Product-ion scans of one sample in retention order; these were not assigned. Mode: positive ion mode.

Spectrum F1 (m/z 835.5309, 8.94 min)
mz:184.0728 ab:100
mz:550.3290 ab:59
mz:478.3289 ab:44
mz:551.3313 ab:25
mz:479.3317 ab:18
mz:623.5005 ab:14
mz:185.0777 ab:8
mz:624.5083 ab:7
mz:496.2336 ab:6
mz:552.3344 ab:5
mz:363.9872 ab:5
mz:124.9985 ab:5
mz:419.2544 ab:4
mz:491.2479 ab:4
mz:832.5742 ab:4
mz:257.9993 ab:4
mz:498.2280 ab:4
mz:86.0950 ab:3
mz:833.5975 ab:3
mz:568.2321 ab:3
mz:778.6149 ab:3
mz:515.2434 ab:3
mz:514.2427 ab:3
mz:420.2614 ab:3
mz:365.9808 ab:2
mz:835.5242 ab:2
mz:806.5711 ab:2
mz:516.2385 ab:2
mz:807.5714 ab:2
mz:186.0760 ab:2
mz:517.2388 ab:2
mz:480.3298 ab:2
mz:366.9863 ab:2
mz:117.0684 ab:2
mz:497.2385 ab:2
mz:534.2545 ab:2

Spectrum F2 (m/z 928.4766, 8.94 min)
mz:305.9809 ab:100
mz:928.4711 ab:36
mz:602.2537 ab:12
mz:303.9859 ab:11
mz:306.9809 ab:9
mz:184.0748 ab:9
mz:826.5357 ab:8
mz:767.4697 ab:7
mz:307.9835 ab:6
mz:783.4492 ab:5
mz:603.2527 ab:5
mz:257.9602 ab:5
mz:289.9873 ab:4
mz:659.4606 ab:4
mz:674.2491 ab:4
mz:618.2418 ab:4
mz:624.5113 ab:4
mz:290.9839 ab:4
mz:459.2502 ab:3
mz:478.3258 ab:3
mz:104.1060 ab:3
mz:268.0089 ab:3
mz:792.3632 ab:3
mz:643.4686 ab:3
mz:146.9822 ab:2
mz:182.1196 ab:2
mz:288.9760 ab:2
mz:324.0146 ab:2
mz:543.1796 ab:2
mz:784.4583 ab:2
mz:559.1635 ab:2
mz:260.9251 ab:2
mz:185.0801 ab:2
mz:528.2375 ab:2
mz:827.5410 ab:2
mz:479.3433 ab:2

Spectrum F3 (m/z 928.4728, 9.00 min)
mz:305.9797 ab:100
mz:928.4759 ab:46
mz:306.9829 ab:24
mz:602.2480 ab:14
mz:303.9843 ab:10
mz:184.0733 ab:10
mz:659.4670 ab:6
mz:307.9847 ab:5
mz:623.4993 ab:5
mz:603.2578 ab:5
mz:827.5413 ab:4
mz:643.4684 ab:4
mz:285.0005 ab:4
mz:767.4648 ab:4
mz:826.5208 ab:3
mz:289.9807 ab:3
mz:478.3266 ab:3
mz:604.2568 ab:3
mz:828.5474 ab:3
mz:104.1063 ab:3
mz:754.2971 ab:3
mz:518.3224 ab:3
mz:842.5376 ab:3
mz:146.9843 ab:3
mz:624.5088 ab:3
mz:230.9122 ab:3
mz:599.5012 ab:2
mz:105.1113 ab:2
mz:441.2599 ab:2
mz:538.0994 ab:2
mz:248.9246 ab:2
mz:565.2471 ab:2
mz:926.4565 ab:2
mz:283.9973 ab:2
mz:204.8968 ab:2
mz:269.0023 ab:2

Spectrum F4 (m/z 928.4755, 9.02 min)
mz:305.9803 ab:100
mz:928.4766 ab:36
mz:306.9825 ab:17
mz:602.2513 ab:10
mz:184.0698 ab:7
mz:603.2561 ab:5
mz:146.9849 ab:5
mz:289.9871 ab:5
mz:643.4722 ab:5
mz:672.2361 ab:5
mz:104.1076 ab:4
mz:303.9920 ab:4
mz:102.0929 ab:4
mz:346.0149 ab:4
mz:926.4930 ab:4
mz:623.4952 ab:4
mz:842.5327 ab:3
mz:267.9991 ab:3
mz:147.1037 ab:3
mz:459.2491 ab:3
mz:767.4622 ab:3
mz:826.5456 ab:3
mz:262.0879 ab:3
mz:557.1523 ab:2
mz:624.5006 ab:2
mz:674.2560 ab:2
mz:518.3165 ab:2
mz:308.0019 ab:2
mz:519.3215 ab:2
mz:499.1514 ab:2
mz:563.2546 ab:2
mz:483.1557 ab:2
mz:604.2660 ab:2
mz:341.2409 ab:2
mz:828.5494 ab:2
mz:230.9134 ab:2

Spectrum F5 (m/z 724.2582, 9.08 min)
mz:683.2329 ab:100
mz:685.2308 ab:52
mz:684.2342 ab:27
mz:686.2361 ab:20
mz:101.0729 ab:13
mz:184.0738 ab:8
mz:667.1927 ab:7
mz:133.0881 ab:6
mz:337.2715 ab:6
mz:335.2592 ab:6
mz:191.1284 ab:5
mz:264.2662 ab:4
mz:701.2333 ab:4
mz:433.1140 ab:4
mz:687.2365 ab:4
mz:186.0747 ab:4
mz:136.1228 ab:4
mz:583.5110 ab:4
mz:138.1435 ab:4
mz:539.7965 ab:3
mz:252.2664 ab:3
mz:507.3088 ab:3
mz:699.4235 ab:3
mz:390.2761 ab:3
mz:95.0892 ab:3
mz:433.6629 ab:3
mz:593.3868 ab:3
mz:290.0887 ab:3
mz:629.1613 ab:3
mz:669.2001 ab:3
mz:627.1801 ab:3
mz:417.2444 ab:2
mz:362.2397 ab:2
mz:337.2277 ab:2
mz:233.1057 ab:2
mz:364.2539 ab:2

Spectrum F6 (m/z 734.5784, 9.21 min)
mz:554.5151 ab:100
mz:282.2788 ab:65
mz:184.0731 ab:62
mz:555.5190 ab:51
mz:264.2693 ab:45
mz:572.5205 ab:27
mz:537.5062 ab:26
mz:300.2895 ab:21
mz:283.2808 ab:19
mz:252.2701 ab:17
mz:147.1024 ab:13
mz:536.4985 ab:12
mz:301.2973 ab:12
mz:265.2592 ab:12
mz:573.5270 ab:11
mz:272.2596 ab:9
mz:199.0968 ab:9
mz:527.3496 ab:8
mz:161.1219 ab:8
mz:126.0622 ab:8
mz:191.1317 ab:7
mz:159.1372 ab:7
mz:556.5189 ab:7
mz:91.0570 ab:7
mz:519.5097 ab:6
mz:253.2782 ab:6
mz:318.3063 ab:6
mz:205.1398 ab:6
mz:679.6204 ab:6
mz:193.1881 ab:6
mz:235.0468 ab:6
mz:301.1632 ab:6
mz:189.1519 ab:6
mz:503.3131 ab:6
mz:517.9772 ab:6
mz:221.1754 ab:6

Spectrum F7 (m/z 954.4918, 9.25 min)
mz:305.9808 ab:100
mz:954.4861 ab:59
mz:306.9807 ab:21
mz:303.9852 ab:13
mz:184.0769 ab:10
mz:952.4784 ab:9
mz:628.2773 ab:9
mz:307.9756 ab:8
mz:685.4716 ab:6
mz:146.9843 ab:5
mz:257.9652 ab:5
mz:551.1879 ab:5
mz:203.0126 ab:4
mz:268.0062 ab:4
mz:308.0038 ab:4
mz:544.3336 ab:4
mz:810.4734 ab:4
mz:504.3440 ab:4
mz:629.2652 ab:4
mz:570.3006 ab:4
mz:468.2566 ab:4
mz:650.5248 ab:4
mz:288.6921 ab:4
mz:860.4136 ab:3
mz:936.4875 ab:3
mz:514.1834 ab:3
mz:130.0732 ab:3
mz:588.1649 ab:3
mz:852.5532 ab:3
mz:917.4978 ab:3
mz:283.9993 ab:3
mz:807.4589 ab:3
mz:304.9571 ab:3
mz:541.1456 ab:3
mz:486.2800 ab:3
mz:526.0953 ab:3

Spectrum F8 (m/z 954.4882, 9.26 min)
mz:305.9803 ab:100
mz:954.4908 ab:45
mz:306.9783 ab:18
mz:952.4746 ab:13
mz:303.9872 ab:10
mz:146.9799 ab:9
mz:628.2671 ab:9
mz:104.1090 ab:8
mz:308.0068 ab:6
mz:852.5427 ab:5
mz:290.9831 ab:5
mz:647.5168 ab:4
mz:671.4971 ab:4
mz:545.3412 ab:4
mz:669.4888 ab:4
mz:341.2986 ab:4
mz:626.2624 ab:3
mz:133.0902 ab:3
mz:289.9919 ab:3
mz:674.2519 ab:3
mz:794.4675 ab:3
mz:514.1441 ab:3
mz:853.5375 ab:3
mz:625.5190 ab:3
mz:288.9680 ab:3
mz:120.1003 ab:3
mz:852.5983 ab:3
mz:286.0022 ab:3
mz:793.5229 ab:3
mz:517.1229 ab:3
mz:550.1832 ab:3
mz:301.9597 ab:3
mz:567.1945 ab:3
mz:660.3884 ab:3
mz:809.4803 ab:3
mz:483.8671 ab:3

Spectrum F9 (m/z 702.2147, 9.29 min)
mz:355.0703 ab:100
mz:299.0617 ab:56
mz:223.0626 ab:51
mz:359.0269 ab:38
mz:184.0740 ab:31
mz:356.0713 ab:30
mz:285.0103 ab:24
mz:371.1018 ab:23
mz:357.0687 ab:17
mz:429.0909 ab:16
mz:225.0431 ab:15
mz:373.0780 ab:15
mz:167.0562 ab:14
mz:360.0288 ab:13
mz:281.0488 ab:13
mz:301.0539 ab:12
mz:341.0170 ab:11
mz:430.0880 ab:10
mz:300.0647 ab:10
mz:226.0428 ab:9
mz:224.0624 ab:9
mz:372.1044 ab:8
mz:268.9795 ab:8
mz:431.0839 ab:8
mz:303.0205 ab:7
mz:361.0237 ab:7
mz:374.0834 ab:6
mz:342.0192 ab:5
mz:287.0063 ab:5
mz:445.1259 ab:5
mz:266.9953 ab:5
mz:286.0091 ab:4
mz:298.0821 ab:4
mz:448.1051 ab:3
mz:358.0712 ab:3
mz:86.0966 ab:3

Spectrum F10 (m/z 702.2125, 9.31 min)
mz:184.0732 ab:100
mz:355.0696 ab:94
mz:359.0277 ab:63
mz:299.0605 ab:62
mz:223.0639 ab:47
mz:285.0089 ab:30
mz:356.0677 ab:30
mz:429.0907 ab:22
mz:341.0193 ab:22
mz:300.0599 ab:20
mz:225.0446 ab:18
mz:361.0277 ab:18
mz:167.0588 ab:17
mz:357.0752 ab:14
mz:360.0266 ab:14
mz:224.0651 ab:14
mz:303.0252 ab:13
mz:262.2541 ab:11
mz:281.0522 ab:11
mz:431.0883 ab:11
mz:373.0814 ab:10
mz:371.0946 ab:10
mz:430.0865 ab:10
mz:267.0008 ab:9
mz:342.0211 ab:9
mz:699.3537 ab:8
mz:227.0261 ab:7
mz:149.0475 ab:7
mz:226.0429 ab:7
mz:372.0997 ab:7
mz:298.0822 ab:5
mz:344.9791 ab:5
mz:268.9879 ab:5
mz:301.0552 ab:5
mz:297.0829 ab:5
mz:559.5141 ab:5

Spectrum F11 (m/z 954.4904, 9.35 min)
mz:305.9795 ab:100
mz:954.4894 ab:46
mz:306.9819 ab:31
mz:952.4755 ab:27
mz:628.2698 ab:11
mz:669.4810 ab:8
mz:533.2546 ab:7
mz:685.4926 ab:7
mz:284.1779 ab:6
mz:852.5340 ab:6
mz:526.3262 ab:5
mz:308.9852 ab:5
mz:303.9861 ab:5
mz:793.4730 ab:5
mz:792.4694 ab:5
mz:627.2465 ab:5
mz:794.4867 ab:5
mz:146.9815 ab:5
mz:853.5476 ab:5
mz:288.9805 ab:4
mz:104.1072 ab:4
mz:647.4899 ab:4
mz:674.2415 ab:4
mz:629.2665 ab:4
mz:203.0069 ab:4
mz:595.2531 ab:4
mz:936.4611 ab:4
mz:626.2802 ab:4
mz:802.5085 ab:4
mz:813.5107 ab:4
mz:507.3157 ab:4
mz:868.7989 ab:4
mz:363.2047 ab:4
mz:895.5579 ab:4
mz:561.2678 ab:4
mz:422.0462 ab:3

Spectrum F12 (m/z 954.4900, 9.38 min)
mz:305.9808 ab:100
mz:954.4952 ab:34
mz:306.9800 ab:20
mz:952.4902 ab:19
mz:289.9881 ab:10
mz:628.2627 ab:8
mz:246.9101 ab:5
mz:672.2537 ab:5
mz:104.1071 ab:5
mz:303.9848 ab:5
mz:624.2177 ab:5
mz:283.9958 ab:5
mz:853.5377 ab:4
mz:204.9008 ab:4
mz:895.5801 ab:4
mz:307.9925 ab:4
mz:668.4793 ab:4
mz:667.4571 ab:4
mz:793.4849 ab:4
mz:820.3738 ab:3
mz:626.2570 ab:3
mz:267.9965 ab:3
mz:670.4786 ab:3
mz:629.2856 ab:3
mz:936.4749 ab:3
mz:791.4805 ab:3
mz:165.0939 ab:3
mz:627.2573 ab:3
mz:650.5112 ab:3
mz:179.1503 ab:3
mz:346.1912 ab:3
mz:483.2491 ab:3
mz:527.1445 ab:3
mz:164.9944 ab:3
mz:161.1164 ab:3
mz:468.2623 ab:3

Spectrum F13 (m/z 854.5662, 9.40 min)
mz:669.4837 ab:100
mz:146.9820 ab:73
mz:671.4968 ab:61
mz:184.0748 ab:54
mz:854.5591 ab:50
mz:852.5598 ab:46
mz:670.4929 ab:36
mz:795.4885 ab:30
mz:793.4833 ab:23
mz:672.5007 ab:22
mz:796.4999 ab:19
mz:647.5053 ab:18
mz:794.4854 ab:17
mz:164.9900 ab:14
mz:649.5222 ab:14
mz:356.0654 ab:13
mz:650.5204 ab:12
mz:355.0706 ab:12
mz:145.1032 ab:11
mz:513.2423 ab:10
mz:299.0620 ab:10
mz:301.0652 ab:9
mz:86.0983 ab:9
mz:429.0986 ab:8
mz:187.0108 ab:7
mz:648.5114 ab:7
mz:567.3545 ab:7
mz:673.5065 ab:7
mz:709.4369 ab:6
mz:672.5638 ab:6
mz:359.0215 ab:6
mz:163.1720 ab:6
mz:753.4739 ab:6
mz:811.5132 ab:6
mz:580.3724 ab:5
mz:132.0934 ab:5

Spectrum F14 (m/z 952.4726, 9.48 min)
mz:305.9788 ab:100
mz:952.4778 ab:40
mz:306.9772 ab:21
mz:628.2664 ab:11
mz:283.9910 ab:11
mz:289.9814 ab:11
mz:850.5403 ab:9
mz:104.1110 ab:8
mz:285.0051 ab:7
mz:268.0018 ab:7
mz:324.0330 ab:7
mz:171.1135 ab:6
mz:624.2397 ab:6
mz:627.2656 ab:6
mz:685.4799 ab:6
mz:117.0699 ab:6
mz:450.2800 ab:6
mz:626.2664 ab:6
mz:483.2582 ab:6
mz:206.0523 ab:6
mz:629.2727 ab:6
mz:489.3501 ab:6
mz:667.4702 ab:5
mz:312.0202 ab:5
mz:147.9889 ab:5
mz:726.4819 ab:5
mz:529.1876 ab:5
mz:538.1787 ab:5
mz:363.0717 ab:5
mz:588.2705 ab:5
mz:396.1753 ab:5
mz:524.3240 ab:5
mz:851.5362 ab:5
mz:668.4709 ab:5
mz:564.2054 ab:5
mz:853.5576 ab:5

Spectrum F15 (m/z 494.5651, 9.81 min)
mz:494.5643 ab:100
mz:184.0794 ab:5
mz:253.0381 ab:4
mz:252.2410 ab:4
mz:132.9985 ab:3
mz:257.2553 ab:3
mz:205.1978 ab:3
mz:432.2583 ab:3
mz:191.1773 ab:3
mz:441.8070 ab:3
mz:287.0252 ab:3
mz:419.2359 ab:3
mz:149.9561 ab:3
mz:235.1400 ab:3
mz:399.3972 ab:3
mz:492.2964 ab:3
mz:104.1120 ab:3
mz:287.1232 ab:3
mz:111.1143 ab:3
mz:337.1900 ab:3
mz:172.1120 ab:3

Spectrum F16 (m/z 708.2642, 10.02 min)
mz:667.2377 ab:100
mz:669.2336 ab:52
mz:668.2413 ab:37
mz:651.2032 ab:14
mz:685.2430 ab:11
mz:670.2374 ab:10
mz:184.0752 ab:10
mz:433.1198 ab:5
mz:333.0703 ab:5
mz:653.1991 ab:5
mz:687.2481 ab:5
mz:671.2260 ab:5
mz:668.7444 ab:4
mz:667.7539 ab:3
mz:317.0292 ab:2
mz:611.1717 ab:2
mz:708.2665 ab:2
mz:686.2574 ab:2
mz:669.7507 ab:2
mz:417.1243 ab:2
mz:595.1449 ab:2
mz:435.1178 ab:2
mz:652.2126 ab:2
mz:279.1178 ab:2
mz:688.2499 ab:1
mz:612.1755 ab:1
mz:619.4018 ab:1
mz:480.0854 ab:1
mz:667.1548 ab:1
mz:629.2019 ab:1
mz:667.5576 ab:1
mz:479.1048 ab:1
mz:404.9925 ab:1
mz:317.0051 ab:1
mz:299.0371 ab:1
mz:252.9677 ab:1

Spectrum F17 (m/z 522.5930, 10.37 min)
mz:522.5982 ab:100
mz:124.0853 ab:5
mz:406.3044 ab:5
mz:292.1166 ab:5
mz:190.8896 ab:4
mz:270.3145 ab:4
mz:503.4975 ab:4
mz:463.2860 ab:4
mz:293.1305 ab:4
mz:184.8936 ab:4
mz:237.1434 ab:4
mz:300.7924 ab:4

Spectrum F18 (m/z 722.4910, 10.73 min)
mz:551.3277 ab:100
mz:495.2667 ab:94
mz:607.3900 ab:73
mz:663.4521 ab:46
mz:552.3296 ab:32
mz:496.2690 ab:32
mz:608.3921 ab:29
mz:664.4559 ab:22
mz:439.2024 ab:18
mz:685.4328 ab:8
mz:553.3375 ab:6
mz:497.2736 ab:6
mz:609.3944 ab:6
mz:383.1385 ab:4
mz:440.2068 ab:4
mz:665.4628 ab:3
mz:498.2724 ab:1
mz:551.4327 ab:1
mz:686.4221 ab:1

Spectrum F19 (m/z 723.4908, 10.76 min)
mz:495.2653 ab:100
mz:551.3265 ab:98
mz:607.3898 ab:76
mz:608.3937 ab:44
mz:663.4532 ab:36
mz:552.3312 ab:32
mz:496.2702 ab:30
mz:685.4355 ab:27
mz:664.4564 ab:21
mz:439.2056 ab:21
mz:553.3375 ab:9
mz:686.4341 ab:8
mz:609.3950 ab:7
mz:497.2705 ab:6
mz:440.2055 ab:5
mz:383.1386 ab:5
mz:554.3345 ab:3
mz:665.4583 ab:3
mz:386.2762 ab:3
mz:665.5057 ab:2
mz:383.9884 ab:2
mz:495.3982 ab:2
mz:384.1409 ab:2
mz:407.2544 ab:2
mz:327.0726 ab:2
mz:495.3582 ab:2
mz:249.1012 ab:2
mz:628.8045 ab:2
mz:721.4236 ab:2
mz:462.2866 ab:2
mz:307.1115 ab:2
mz:716.4720 ab:1
mz:363.1761 ab:1
mz:669.4843 ab:1
mz:610.4071 ab:1
mz:161.1289 ab:1

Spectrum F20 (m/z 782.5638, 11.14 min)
mz:184.0732 ab:100
mz:165.0909 ab:16
mz:185.0782 ab:12
mz:782.5527 ab:6
mz:667.5307 ab:4
mz:166.0958 ab:4
mz:357.0605 ab:3
mz:434.6771 ab:3
mz:582.8889 ab:3
mz:681.3782 ab:3
mz:233.1118 ab:3
mz:179.1311 ab:3
mz:429.3732 ab:2
mz:258.8204 ab:2

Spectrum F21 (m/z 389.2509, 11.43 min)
mz:389.2485 ab:100
mz:387.2734 ab:23
mz:387.2365 ab:22
mz:100.0763 ab:7
mz:357.1968 ab:6
mz:230.9869 ab:6
mz:324.1249 ab:5
mz:354.0945 ab:5
mz:149.0171 ab:5

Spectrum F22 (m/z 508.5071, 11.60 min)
mz:508.5079 ab:100
mz:270.2791 ab:15
mz:298.3244 ab:11
mz:490.5001 ab:10
mz:305.1769 ab:7
mz:338.1653 ab:7
mz:393.1923 ab:6
mz:381.7959 ab:6
mz:506.3370 ab:6
mz:179.1051 ab:5
mz:505.3476 ab:5

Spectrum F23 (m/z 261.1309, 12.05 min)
mz:261.1299 ab:100
mz:189.0915 ab:15
mz:146.0676 ab:15
mz:161.1012 ab:13
mz:184.0979 ab:13
mz:219.1351 ab:10
mz:206.1161 ab:10
mz:151.0952 ab:9
mz:133.0634 ab:9
mz:107.0672 ab:8
mz:105.0705 ab:8
mz:187.0829 ab:7
mz:193.1206 ab:7
mz:242.1652 ab:7
mz:121.0588 ab:7
mz:167.0689 ab:7
mz:190.0942 ab:7
mz:169.1046 ab:7
mz:189.1471 ab:6
mz:246.1319 ab:6
mz:210.1013 ab:6
mz:163.0377 ab:6
mz:185.1005 ab:6
mz:108.0556 ab:6
mz:159.0822 ab:6
mz:164.1130 ab:6
mz:223.1256 ab:6
mz:177.1334 ab:6

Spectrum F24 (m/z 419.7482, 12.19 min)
mz:184.0731 ab:100
mz:163.0152 ab:67
mz:125.0009 ab:43
mz:140.9849 ab:23
mz:189.0064 ab:22
mz:174.9906 ab:18
mz:223.0246 ab:17
mz:86.0970 ab:16
mz:185.0119 ab:16
mz:359.1666 ab:13
mz:169.0150 ab:13
mz:181.0265 ab:13
mz:131.0002 ab:11
mz:229.0338 ab:11
mz:157.0151 ab:11
mz:186.9912 ab:10
mz:153.9911 ab:10
mz:209.0120 ab:10
mz:148.9901 ab:10
mz:166.9990 ab:9
mz:185.0799 ab:9
mz:161.0090 ab:9
mz:211.0241 ab:9
mz:170.9952 ab:8
mz:178.9802 ab:8
mz:205.0221 ab:8
mz:132.9951 ab:8
mz:183.0339 ab:8
mz:175.0222 ab:8
mz:171.0113 ab:7
mz:191.0382 ab:7
mz:201.0114 ab:7
mz:143.0038 ab:7
mz:179.0091 ab:7
mz:199.0263 ab:7
mz:177.0187 ab:7

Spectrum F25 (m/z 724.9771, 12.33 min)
mz:701.9600 ab:100
mz:703.9627 ab:36
mz:683.9473 ab:21
mz:702.9581 ab:14
mz:711.9565 ab:12
mz:681.9624 ab:10
mz:582.0116 ab:9
mz:685.9451 ab:8
mz:602.0193 ab:8
mz:713.9452 ab:5
mz:704.9668 ab:5
mz:637.9474 ab:3
mz:663.9434 ab:3
mz:684.9582 ab:3
mz:599.9225 ab:2
mz:724.9760 ab:2
mz:250.9449 ab:2
mz:649.9532 ab:2
mz:665.9579 ab:2
mz:551.7001 ab:2
mz:712.9511 ab:2
mz:539.9974 ab:2
mz:562.0079 ab:2
mz:622.0259 ab:2
mz:686.9720 ab:2
mz:603.0383 ab:2
mz:617.9511 ab:1
mz:532.1775 ab:1
mz:244.9161 ab:1
mz:546.6526 ab:1
mz:574.3246 ab:1
mz:318.7948 ab:1
mz:535.9130 ab:1
mz:469.7311 ab:1
mz:644.6060 ab:1
mz:610.6269 ab:1

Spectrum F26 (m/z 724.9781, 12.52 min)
mz:701.9574 ab:100
mz:703.9588 ab:51
mz:711.9604 ab:25
mz:683.9557 ab:22
mz:702.9682 ab:18
mz:582.0134 ab:10
mz:681.9488 ab:10
mz:724.9807 ab:8
mz:602.0225 ab:8
mz:721.9468 ab:8
mz:622.0391 ab:7
mz:637.9496 ab:5
mz:686.9542 ab:5
mz:524.3350 ab:5
mz:569.1068 ab:5
mz:684.9604 ab:5
mz:704.9731 ab:5
mz:581.1710 ab:5
mz:685.9316 ab:5
mz:163.0410 ab:4
mz:542.8569 ab:4
mz:617.8022 ab:4
mz:567.2314 ab:4
mz:713.9683 ab:4
mz:84.9617 ab:4
mz:539.5941 ab:4
mz:611.9294 ab:4
mz:643.9476 ab:4
mz:503.7655 ab:4
mz:504.6874 ab:4
mz:414.9236 ab:4
mz:471.8777 ab:4
mz:553.1700 ab:4
mz:618.1078 ab:4
mz:334.0857 ab:4
mz:564.4850 ab:4

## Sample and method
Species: Mus musculus
Instrument: impact
Study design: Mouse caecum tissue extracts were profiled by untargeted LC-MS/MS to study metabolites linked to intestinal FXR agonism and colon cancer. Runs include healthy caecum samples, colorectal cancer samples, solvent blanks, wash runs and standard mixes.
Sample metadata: method: C18 RP-UHPLC, Bruker Maxis Impact, positive ESI; health: colorectal cancer; extract: methanol-water (1:1); material: caecum tissue
Project: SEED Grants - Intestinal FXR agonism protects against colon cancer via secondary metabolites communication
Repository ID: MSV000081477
